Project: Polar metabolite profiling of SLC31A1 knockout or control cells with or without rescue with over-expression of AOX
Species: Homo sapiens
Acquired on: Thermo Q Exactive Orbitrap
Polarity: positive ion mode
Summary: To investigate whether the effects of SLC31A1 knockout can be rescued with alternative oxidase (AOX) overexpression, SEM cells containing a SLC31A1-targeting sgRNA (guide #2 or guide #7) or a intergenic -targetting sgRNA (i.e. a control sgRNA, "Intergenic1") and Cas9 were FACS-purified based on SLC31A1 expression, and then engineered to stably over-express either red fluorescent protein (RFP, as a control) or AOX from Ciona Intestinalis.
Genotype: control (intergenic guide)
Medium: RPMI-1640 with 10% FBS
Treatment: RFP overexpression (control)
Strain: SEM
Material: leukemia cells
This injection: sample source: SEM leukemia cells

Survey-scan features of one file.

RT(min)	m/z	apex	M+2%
12.87	505.081	2.5e4	-
12.90	368.081	4.1e4	-
12.90	451.070	2.5e4	-
12.90	593.096	2.4e4	-
12.90	462.087	2.3e4	-
12.93	600.139	4.0e4	-
12.95	172.982	9.2e4	-
12.95	533.114	4.1e4	-
12.95	373.036	3.9e4	-
12.95	552.120	3.8e4	-
12.95	993.901	2.5e4	-
12.95	399.053	2.2e4	-
12.95	623.102	2.1e4	-
12.95	436.107	2.1e4	-
12.98	361.037	2.0e5	-
12.98	356.081	1.4e5	-
12.98	377.010	4.0e4	-
13.00	339.054	1.4e5	-
13.00	547.093	2.5e4	-
13.00	302.243	2.3e4	-
13.03	190.993	3.2e4	-
13.03	386.092	3.2e4	-
13.03	573.104	3.2e4	-
13.03	425.083	2.9e4	-
13.03	158.118	2.9e4	-
13.03	575.084	2.2e4	-
13.05	391.047	4.8e4	-
13.05	721.501	2.2e4	-
13.08	457.058	4.5e4	-
13.08	443.093	4.3e4	-
13.08	678.124	3.3e4	-
13.08	828.586	3.0e4	-
13.08	256.964	2.3e4	-
13.11	234.982	9.8e4	-
13.11	988.640	4.9e4	-
13.11	276.008	2.4e4	-
13.13	988.758	4.4e4	-
13.16	343.026	9.5e4	-
13.16	988.523	3.5e4	-
13.16	365.007	2.9e4	-
13.16	988.935	2.2e4	-
13.18	338.071	1.3e5	-
13.23	141.139	7.0e4	-
13.23	491.064	2.8e4	-
13.23	168.066	2.4e4	-
13.23	203.103	2.3e4	-
13.23	474.084	2.2e4	-
13.26	406.096	5.1e4	-
13.26	499.070	2.1e4	-
13.29	514.103	2.6e4	-
13.31	422.035	3.3e4	-
13.31	129.018	2.6e4	-
13.31	127.050	2.4e4	-
13.34	212.055	1.4e5	-
13.34	385.071	4.6e4	-
13.34	382.013	4.0e4	-
13.34	322.056	3.8e4	-
13.34	654.128	3.4e4	-
13.34	166.050	3.3e4	-
13.34	362.029	3.3e4	-
13.34	176.034	3.2e4	-
13.34	251.047	2.9e4	-
13.34	610.119	2.1e4	-
13.34	159.157	2.1e4	-
13.36	366.039	2.1e5	-
13.36	276.071	2.0e5	-
13.36	194.045	2.0e5	-
13.36	286.055	1.3e5	-
13.36	258.061	9.7e4	-
13.36	380.128	5.6e4	-
13.36	186.197	4.1e4	-
13.36	240.050	4.0e4	-
13.36	339.102	3.7e4	-
13.36	425.139	3.6e4	-
13.36	407.053	3.1e4	-
13.36	400.052	2.9e4	-
13.36	687.104	2.9e4	-
13.36	222.040	2.8e4	-
13.36	660.170	2.7e4	-
13.36	156.029	2.1e4	-
13.39	456.097	7.9e4	-
13.39	388.021	4.0e4	-
13.39	426.049	2.5e4	-
13.39	582.128	2.2e4	-
13.39	154.050	2.1e4	-
13.39	438.086	2.1e4	-
13.42	628.131	2.5e4	-
13.42	443.042	2.2e4	-
13.44	450.086	2.6e4	-
13.44	400.070	2.1e4	-
13.47	481.081	6.6e4	-
13.49	993.499	2.6e4	-
13.49	403.047	2.5e4	-
13.52	246.181	7.1e4	-
13.52	461.053	2.9e4	-
13.54	425.083	2.1e4	-
13.57	274.274	2.1e4	-
13.60	84.081	3.3e4	-
13.60	420.084	2.1e4	-
13.62	199.091	5.2e4	-
13.62	90.094	4.0e4	-
13.62	182.165	3.9e4	-
13.62	137.116	3.8e4	-
13.62	191.077	3.2e4	-
13.62	154.130	2.9e4	-
13.62	710.359	2.7e4	-
13.62	207.018	2.3e4	-
13.65	154.124	9.3e4	-
13.65	136.100	4.9e4	-
13.65	313.018	2.7e4	-
13.65	270.148	2.4e4	-
13.65	177.109	2.1e4	-
13.67	367.093	6.8e4	-
13.67	457.303	2.5e4	-
13.70	393.003	5.6e4	-
13.70	148.116	2.7e4	-
13.72	366.065	3.2e5	-
13.72	371.021	1.8e5	-
13.72	349.039	7.9e4	-
13.72	412.071	6.6e4	-
13.72	386.995	5.0e4	-
13.72	432.097	2.6e4	-
13.72	394.096	2.5e4	-
13.78	255.009	2.5e4	-
13.80	419.042	2.4e4	-
13.85	249.108	5.7e4	-
13.85	714.554	4.0e4	-
13.85	231.097	4.0e4	-
13.85	857.460	3.4e4	-
13.85	171.186	2.9e4	-
13.85	857.260	2.1e4	-
13.88	401.031	5.5e4	-
13.88	779.603	5.2e4	-
13.91	396.075	3.2e4	-
13.91	779.876	2.8e4	-
13.93	70.065	1.1e5	-
13.93	560.106	7.1e4	-
13.93	343.026	7.0e4	-
13.93	169.086	2.5e4	-
13.96	321.044	4.9e4	-
13.96	779.694	4.6e4	-
13.96	714.972	4.4e4	-
13.96	281.029	4.2e4	-
13.96	565.061	2.9e4	-
13.96	211.097	2.2e4	-
13.98	175.109	1.6e5	-
13.98	175.103	5.1e4	-
13.98	478.081	2.8e4	-
13.98	199.169	2.5e4	-
13.98	465.086	2.3e4	-
14.01	75.075	3.2e4	-
14.01	489.086	2.5e4	-
14.01	73.065	2.3e4	-
14.01	127.050	2.3e4	-
14.01	293.004	2.1e4	-
14.03	175.057	9.2e4	-
14.03	175.107	8.7e4	-
14.03	714.805	4.0e4	-
14.03	627.116	4.0e4	-
14.03	238.115	3.5e4	-
14.03	87.079	2.5e4	-
14.03	431.382	2.2e4	-
14.06	175.111	2.8e5	-
14.06	185.118	6.5e4	-
14.06	218.186	6.4e4	-
14.06	187.131	4.7e4	-
14.06	235.056	2.9e4	-
14.09	175.125	1.9e5	-
14.09	219.083	1.7e5	-
14.09	175.180	1.1e5	-
14.09	179.090	4.7e4	-
14.09	229.091	4.5e4	-
14.09	74.023	3.5e4	-
14.09	779.330	3.5e4	-
14.09	219.109	3.4e4	-
14.09	460.203	3.1e4	-
14.09	150.055	2.7e4	-
14.09	371.211	2.1e4	-
14.11	175.127	2.3e5	-
14.11	184.130	1.5e5	-
14.11	138.105	1.1e5	-
14.11	175.129	8.8e4	-
14.11	175.059	8.4e4	-
14.11	175.182	7.6e4	-
14.11	185.136	6.2e4	-
14.11	75.075	5.4e4	-
14.11	241.155	5.1e4	-
14.11	175.131	5.1e4	-
14.11	779.512	5.0e4	-
14.11	213.075	4.7e4	-
14.11	714.471	4.1e4	-
14.11	73.064	3.6e4	-
14.11	214.180	3.5e4	-
14.11	119.090	2.9e4	-
14.11	175.137	2.9e4	-
14.11	172.097	2.7e4	-
14.11	186.134	2.4e4	-
14.14	70.065	2.0e5	-
14.14	253.096	9.2e4	-
14.14	714.721	8.1e4	-
